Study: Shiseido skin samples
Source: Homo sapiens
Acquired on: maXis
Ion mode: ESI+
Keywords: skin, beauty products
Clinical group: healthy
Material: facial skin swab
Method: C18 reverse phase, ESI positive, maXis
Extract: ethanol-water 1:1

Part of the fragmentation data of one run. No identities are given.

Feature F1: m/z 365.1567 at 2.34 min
123.0389; 18 | 136.0734; 14 | 208.1242; 11 | 232.0681; 12 | 263.1416; 15 | 297.8945; 17 | 305.1504; 15 | 316.9893; 10 | 337.6599; 15 | 342.1714; 15 | 350.1794; 13 | 363.1093; 11 | 363.1613; 52 | 365.1578; 100

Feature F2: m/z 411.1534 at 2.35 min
116.0743; 16 | 129.0996; 19 | 171.0938; 14 | 189.0374; 14 | 265.8690; 17 | 317.2278; 19 | 321.1210; 55 | 329.0261; 14 | 335.8168; 14 | 356.8896; 16 | 365.1479; 100 | 365.2446; 12 | 388.9695; 13 | 409.1838; 87

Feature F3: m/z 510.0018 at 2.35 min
161.0047; 25 | 233.0892; 34 | 239.1222; 30 | 263.9591; 25 | 313.1415; 38 | 395.4880; 41 | 412.2182; 27 | 413.3401; 32 | 498.4915; 56 | 498.9928; 53 | 507.4534; 27 | 507.5007; 100 | 507.8428; 31 | 507.9993; 51

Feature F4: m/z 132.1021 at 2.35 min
85.0614; 6 | 86.0938; 35 | 99.0122; 40 | 113.9643; 30 | 114.9661; 37 | 132.1048; 100

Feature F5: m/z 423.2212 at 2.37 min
139.0400; 6 | 173.1601; 4 | 190.1128; 5 | 201.0074; 4 | 227.1948; 6 | 238.9458; 4 | 280.9062; 6 | 291.9858; 8 | 309.1418; 5 | 331.2196; 4 | 383.0625; 5 | 392.1919; 8 | 398.0832; 5 | 423.2209; 100

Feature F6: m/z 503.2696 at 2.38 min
133.0892; 14 | 153.0549; 30 | 195.1225; 22 | 197.0814; 14 | 215.0928; 32 | 229.1040; 16 | 259.1181; 87 | 260.1256; 12 | 273.1325; 18 | 303.1449; 100 | 304.1450; 22 | 347.1706; 40 | 471.2458; 35 | 472.2525; 15

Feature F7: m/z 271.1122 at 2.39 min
109.0283; 4 | 137.0359; 2 | 145.0170; 7 | 152.0407; 2 | 153.0486; 4 | 163.0256; 4 | 181.0369; 3 | 189.0407; 5 | 191.0772; 2 | 233.0693; 3 | 234.9521; 6 | 252.9649; 4 | 255.1020; 10 | 271.1122; 100

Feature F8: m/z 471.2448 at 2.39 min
125.0580; 65 | 133.0846; 78 | 133.1074; 54 | 151.0954; 60 | 153.0574; 66 | 171.1118; 37 | 171.1545; 38 | 259.1193; 44 | 303.1455; 100 | 304.1436; 40 | 347.1704; 66 | 353.7207; 36 | 442.8850; 48 | 451.4664; 37

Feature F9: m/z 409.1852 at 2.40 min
129.1065; 29 | 182.0987; 39 | 236.0647; 41 | 274.9862; 35 | 278.9638; 36 | 290.0819; 38 | 290.9089; 36 | 347.2900; 48 | 351.1763; 27 | 352.1960; 37 | 354.9137; 31 | 368.8848; 29 | 386.1269; 36 | 407.1941; 100

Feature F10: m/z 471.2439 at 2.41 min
107.0692; 31 | 125.0601; 32 | 130.1552; 28 | 148.1168; 28 | 195.1165; 29 | 281.1241; 31 | 303.1475; 100 | 340.0865; 32 | 347.1743; 72 | 348.1691; 59 | 434.4059; 41 | 447.0899; 30 | 468.2678; 30 | 469.1820; 30

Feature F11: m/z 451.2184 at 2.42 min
268.0828; 12 | 271.0710; 9 | 279.1024; 10 | 291.0047; 9 | 306.9777; 13 | 325.0871; 12 | 326.9805; 13 | 395.1180; 12 | 413.8098; 8 | 432.8821; 18 | 436.1484; 10 | 442.1099; 8 | 444.2185; 9 | 451.2175; 100

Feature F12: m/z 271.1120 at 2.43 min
147.0458; 6 | 149.0353; 7 | 152.0598; 6 | 189.0427; 7 | 202.0711; 6 | 207.0555; 12 | 215.1015; 7 | 216.9387; 8 | 225.0734; 5 | 231.0556; 6 | 234.9485; 9 | 252.9573; 9 | 255.0968; 16 | 271.1146; 100
